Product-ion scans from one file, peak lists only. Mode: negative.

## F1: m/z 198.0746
MAIN PEAKS, > 25 %: 59.0111 102.0528 116.0658
OTHER PEAKS, ≤ 25 %: 42.0020 60.0155 61.9878 66.0305 76.9664 77.9642 120.0136 137.9343 161.9728 179.9780

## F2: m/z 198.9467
MAIN PEAKS, > 25 %: 59.0099
OTHER PEAKS, ≤ 25 %: 42.9952 60.0121 61.0140 76.9651 78.9595 78.9645 121.0131 138.9278 156.8938 162.9651 180.9673

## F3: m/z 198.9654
MAIN PEAKS, > 25 %: 42.9980 59.0120 180.9766

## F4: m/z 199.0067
MAIN PEAKS, > 25 %: 79.9549 93.0302 135.0442
OTHER PEAKS, ≤ 25 %: 42.9970 59.0131 61.9855 92.0247 120.0148 155.9881 180.9821 183.0054 184.0203

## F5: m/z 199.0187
MAIN PEAKS, > 25 %: 93.0288 135.0410
OTHER PEAKS, ≤ 25 %: 42.9988 59.0109 61.9855 79.9562 92.0234 120.0195 121.0175 155.9829 180.9822

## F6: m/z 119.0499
MAIN PEAKS, > 25 %: 59.0110
OTHER PEAKS, ≤ 25 %: 76.9664

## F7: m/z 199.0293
MAIN PEAKS, > 25 %: 41.9946 59.0088 67.9989
OTHER PEAKS, ≤ 25 %: 42.9942 43.9991 57.0318 61.9855 111.0070 113.0130 121.0083 121.9981 123.9991 129.0186 138.9311 138.9956 141.0009 161.0383 180.9823

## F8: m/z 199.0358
MAIN PEAKS, > 25 %: 41.9938 42.9998 43.9983 59.0110 109.9954 121.9967 124.0070 138.9973 140.9993 180.9768
OTHER PEAKS, ≤ 25 %: 61.0119 61.9845 70.0011 97.9935 111.0027 113.0057 121.0100 135.0363

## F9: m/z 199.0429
MAIN PEAKS, > 25 %: 93.0288 135.0410
OTHER PEAKS, ≤ 25 %: 42.9988 59.0109 61.9855 79.9562 92.0234 120.0195 121.0175 155.9829 180.9822

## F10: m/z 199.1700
MAIN PEAKS, > 25 %: 42.9952 59.0109 61.9844 76.9662 78.9607 138.9293 138.9343 139.0567 156.8866 180.9407 180.9803 199.1670
OTHER PEAKS, ≤ 25 %: 41.9964 43.0007 44.9987 68.9928 78.9669 79.9499

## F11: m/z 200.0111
MAIN PEAKS, > 25 %: 61.9832
OTHER PEAKS, ≤ 25 %: 41.9946 45.9932 50.0008 79.9536 117.0196 119.0086 134.0190 156.0687 170.0138

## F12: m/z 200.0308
MAIN PEAKS, > 25 %: 61.9856

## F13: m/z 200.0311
MAIN PEAKS, > 25 %: 61.9856
OTHER PEAKS, ≤ 25 %: 41.9956 45.9923

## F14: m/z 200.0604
MAIN PEAKS, > 25 %: 61.9844
OTHER PEAKS, ≤ 25 %: 45.9904 59.0120 114.0220 116.0671

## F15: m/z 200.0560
MAIN PEAKS, > 25 %: 61.9855 82.0269 98.0212
OTHER PEAKS, ≤ 25 %: 70.0280 74.0212 104.0321

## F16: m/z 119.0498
MAIN PEAKS, > 25 %: 59.0110
OTHER PEAKS, ≤ 25 %: 76.9664

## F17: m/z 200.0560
MAIN PEAKS, > 25 %: 61.9854

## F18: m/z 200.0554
MAIN PEAKS, > 25 %: 61.9844

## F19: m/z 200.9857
MAIN PEAKS, > 25 %: 59.0099
OTHER PEAKS, ≤ 25 %: 56.9937 61.9855 75.0046 76.9663 79.9525 93.0316 98.9513 105.0161 119.0118

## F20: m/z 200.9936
MAIN PEAKS, > 25 %: 59.0120 61.9855 78.9545 119.0164
OTHER PEAKS, ≤ 25 %: 138.9294

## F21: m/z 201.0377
MAIN PEAKS, > 25 %: 59.0099 89.0229
OTHER PEAKS, ≤ 25 %: 40.9996 43.0155 61.9834

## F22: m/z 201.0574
MAIN PEAKS, > 25 %: 42.9971 59.0110 115.0175
OTHER PEAKS, ≤ 25 %: 61.9856

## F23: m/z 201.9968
MAIN PEAKS, > 25 %: 61.9856 73.0253 117.0140
OTHER PEAKS, ≤ 25 %: 59.0089 72.0050 74.0214 77.9655 99.0045 138.9975

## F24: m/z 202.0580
MAIN PEAKS, > 25 %: 59.0110 61.9833 78.9558 89.0334 120.0211 159.8884
OTHER PEAKS, ≤ 25 %: 41.9965 59.0196 60.0121 63.9864 72.0025 98.9988 99.9503

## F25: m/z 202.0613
MAIN PEAKS, > 25 %: 59.0110 61.9833 78.9558 89.0334 120.0211 159.8884
OTHER PEAKS, ≤ 25 %: 41.9965 59.0196 60.0121 63.9864 72.0025 98.9988 99.9503

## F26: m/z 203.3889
MAIN PEAKS, > 25 %: 116.0478 160.0379
OTHER PEAKS, ≤ 25 %: 41.0015 131.0347 132.0404 159.0331

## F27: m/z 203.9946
MAIN PEAKS, > 25 %: 116.0460 160.0393
OTHER PEAKS, ≤ 25 %: 40.9996 59.0099 61.9844 72.0025 74.0201 79.9525 80.9618 91.0155 93.9704 102.9389 108.9926 118.0252 131.0361 132.0417 159.0292

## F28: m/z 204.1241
MAIN PEAKS, > 25 %: 61.9867 116.0476 160.0359
OTHER PEAKS, ≤ 25 %: 40.9979 43.0164 44.9950 45.9895 59.0100 65.9963 71.0463 77.9617 86.0213 89.0163 107.0345 131.0314 132.0467 144.1051 159.0312

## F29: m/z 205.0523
MAIN PEAKS, > 25 %: 59.0100 161.0439
OTHER PEAKS, ≤ 25 %: 40.9997 82.9713 116.0492 117.0519

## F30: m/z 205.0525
MAIN PEAKS, > 25 %: 59.0110
OTHER PEAKS, ≤ 25 %: 61.9878 89.0229 143.1030

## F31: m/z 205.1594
MAIN PEAKS, > 25 %: 59.0110 205.1595
OTHER PEAKS, ≤ 25 %: 45.9923 85.0260 117.0456 143.1045 149.0939 161.0383 162.8899 189.1219

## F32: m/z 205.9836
MAIN PEAKS, > 25 %: 78.9582
OTHER PEAKS, ≤ 25 %: 59.0120 60.0077

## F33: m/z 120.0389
MAIN PEAKS, > 25 %: 59.0110 60.0132
OTHER PEAKS, ≤ 25 %: 61.9845 65.0118 66.0156 79.9538 93.0249 120.0365

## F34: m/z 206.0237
MAIN PEAKS, > 25 %: 41.9957 67.0274 110.0325

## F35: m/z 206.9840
MAIN PEAKS, > 25 %: 59.0110
OTHER PEAKS, ≤ 25 %: 41.9956 57.0319 58.0279 61.9856 71.0096 72.0049 75.0059 89.0229 92.0168 92.0290 92.0532 99.0044 103.0500 104.0580 147.0470 148.0439 165.0764

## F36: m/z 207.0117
MAIN PEAKS, > 25 %: 79.9537 143.0474 207.0124
OTHER PEAKS, ≤ 25 %: 80.9643 110.9745

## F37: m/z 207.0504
MAIN PEAKS, > 25 %: 59.0110
OTHER PEAKS, ≤ 25 %: 71.0107 75.0035 99.0044

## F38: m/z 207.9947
MAIN PEAKS, > 25 %: 79.9561 121.0266 137.0175
OTHER PEAKS, ≤ 25 %: 59.0087 61.9843 80.9629 107.0428 119.0422

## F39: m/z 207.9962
MAIN PEAKS, > 25 %: 119.9753

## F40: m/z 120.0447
MAIN PEAKS, > 25 %: 59.0121 79.9550
OTHER PEAKS, ≤ 25 %: 60.0154 60.9713 61.9712 76.9700 77.9653 120.0411

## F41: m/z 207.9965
MAIN PEAKS, > 25 %: 59.0110 107.0358 119.9750 163.0761

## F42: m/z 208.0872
MAIN PEAKS, > 25 %: 58.0259 59.0100 60.0177 65.0119 92.0237 112.0474
OTHER PEAKS, ≤ 25 %: 64.0022 87.0118 94.9771 96.0122 105.0581 108.0385 135.0284

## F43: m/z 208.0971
MAIN PEAKS, > 25 %: 41.9955 45.9865 59.0119 79.9561 102.0326 108.0162 144.0390 163.0742 178.0927

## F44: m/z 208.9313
MAIN PEAKS, > 25 %: 59.0099 138.9179

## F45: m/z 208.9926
MAIN PEAKS, > 25 %: 42.9970 59.0088 71.0059 76.9675 102.9587 104.9787 120.9743 146.9736 160.9633

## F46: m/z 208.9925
MAIN PEAKS, > 25 %: 59.0110
OTHER PEAKS, ≤ 25 %: 41.9956 61.9867 71.0096 94.0304 102.9632 120.9699 146.9705 146.9790 149.0992 154.9441 160.9655

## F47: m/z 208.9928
MAIN PEAKS, > 25 %: 59.0110
OTHER PEAKS, ≤ 25 %: 120.9760 146.9687 160.9600

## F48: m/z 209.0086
MAIN PEAKS, > 25 %: 59.0120 79.9524 81.9494 96.9531 143.0490
OTHER PEAKS, ≤ 25 %: 80.9579 81.0299 81.9646 93.0315 110.9729 112.9652 112.9787 121.0253 123.0401 135.0328 137.0555 145.0495 149.0218

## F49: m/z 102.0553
MAIN PEAKS, > 25 %: 41.9956 61.9855

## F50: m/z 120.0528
MAIN PEAKS, > 25 %: 59.0099 60.0143 79.9537
OTHER PEAKS, ≤ 25 %: 40.0165 61.9855 76.9651 77.9628 92.0477

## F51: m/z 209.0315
MAIN PEAKS, > 25 %: 59.0099 96.9518 121.0253
OTHER PEAKS, ≤ 25 %: 41.9965 80.9617 95.0110 105.9527 121.0345 149.0920

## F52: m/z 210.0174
MAIN PEAKS, > 25 %: 61.9845
OTHER PEAKS, ≤ 25 %: 115.0432 143.0409

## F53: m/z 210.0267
MAIN PEAKS, > 25 %: 137.0192 153.0026
OTHER PEAKS, ≤ 25 %: 41.9955 45.9894 61.9887 64.0053 78.0073 80.0000 93.0274 96.9627 121.0267 121.9918 136.0324 138.0097 138.0163 170.0028 180.0265 183.0054

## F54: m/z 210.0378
MAIN PEAKS, > 25 %: 58.0246 59.0087 61.9843 72.0036 78.9569 94.0288 98.0239 123.0042 128.0228 150.0081

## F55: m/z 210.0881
MAIN PEAKS, > 25 %: 59.0088 78.9521 78.9570 95.0124 96.9684 122.0199 138.0166

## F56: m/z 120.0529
MAIN PEAKS, > 25 %: 59.0099 60.0154 79.9537
OTHER PEAKS, ≤ 25 %: 45.9914 61.9789 76.9663 77.9628

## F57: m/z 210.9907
MAIN PEAKS, > 25 %: 71.0107 115.0009
OTHER PEAKS, ≤ 25 %: 59.0088 61.9833 78.9595

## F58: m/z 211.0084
MAIN PEAKS, > 25 %: 42.9981 44.9941 59.0100 61.9846 115.0223 140.0184
OTHER PEAKS, ≤ 25 %: 76.9665 83.0328 167.1001 174.8820 174.9841

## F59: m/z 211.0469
MAIN PEAKS, > 25 %: 41.9956
OTHER PEAKS, ≤ 25 %: 44.9949 55.0271 124.0476 140.0430

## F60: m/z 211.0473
MAIN PEAKS, > 25 %: 41.9965
OTHER PEAKS, ≤ 25 %: 108.0179

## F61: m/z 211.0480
MAIN PEAKS, > 25 %: 41.9963
OTHER PEAKS, ≤ 25 %: 108.0175

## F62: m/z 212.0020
MAIN PEAKS, > 25 %: 79.9550 132.0417
OTHER PEAKS, ≤ 25 %: 44.9987 45.9895 63.9594 64.9676 77.0377 80.9605 92.0491 104.0508 116.0777 126.8999 136.0391 140.9992 148.1121

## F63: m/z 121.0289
MAIN PEAKS, > 25 %: 59.0110
OTHER PEAKS, ≤ 25 %: 61.0151 77.0365 93.0303

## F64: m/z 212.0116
MAIN PEAKS, > 25 %: 61.9844 63.9617 64.9654 78.9159 92.0464 140.9960 146.0923
OTHER PEAKS, ≤ 25 %: 41.9929 66.0054 77.0340 93.0290 119.0272 136.0391 147.0214 148.1139 156.0076 212.0143

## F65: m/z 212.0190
MAIN PEAKS, > 25 %: 50.0009 63.9583 64.9653 78.9195 116.0624 136.0340 141.0007 146.0904 148.1085 156.0091

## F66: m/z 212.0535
MAIN PEAKS, > 25 %: 88.0353
OTHER PEAKS, ≤ 25 %: 63.9583 64.9619 92.0476 130.0436 136.0356 141.0007

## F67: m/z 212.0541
MAIN PEAKS, > 25 %: 88.0370
OTHER PEAKS, ≤ 25 %: 130.0489

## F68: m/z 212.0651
MAIN PEAKS, > 25 %: 88.0369
OTHER PEAKS, ≤ 25 %: 59.0111 63.9596 64.9700 141.0011

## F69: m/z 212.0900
MAIN PEAKS, > 25 %: 130.0824
OTHER PEAKS, ≤ 25 %: 59.0122 63.9618 64.9678 78.9173 92.0466 140.9995 146.0943 156.0096

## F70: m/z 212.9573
MAIN PEAKS, > 25 %: 73.0263 117.0182
OTHER PEAKS, ≤ 25 %: 55.0167 59.0099 99.0057

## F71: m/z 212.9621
MAIN PEAKS, > 25 %: 78.9557
OTHER PEAKS, ≤ 25 %: 59.0109

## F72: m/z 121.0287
MAIN PEAKS, > 25 %: 59.0110
OTHER PEAKS, ≤ 25 %: 61.0151 77.0365 93.0303

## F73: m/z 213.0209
MAIN PEAKS, > 25 %: 59.0119 79.9536 80.9629 92.0260 93.0328 149.0575
OTHER PEAKS, ≤ 25 %: 41.9955 44.9939 65.9938 115.0714 117.0757 120.0224 142.0020 155.9809 169.0564

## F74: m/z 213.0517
MAIN PEAKS, > 25 %: 45.9904 59.0098 121.9950 148.0421 153.0340
OTHER PEAKS, ≤ 25 %: 41.9955 44.9930 61.9833 64.9653 64.9981 67.0007 73.0239 73.9935 79.9512 93.0343 123.0339 211.0347 213.0491
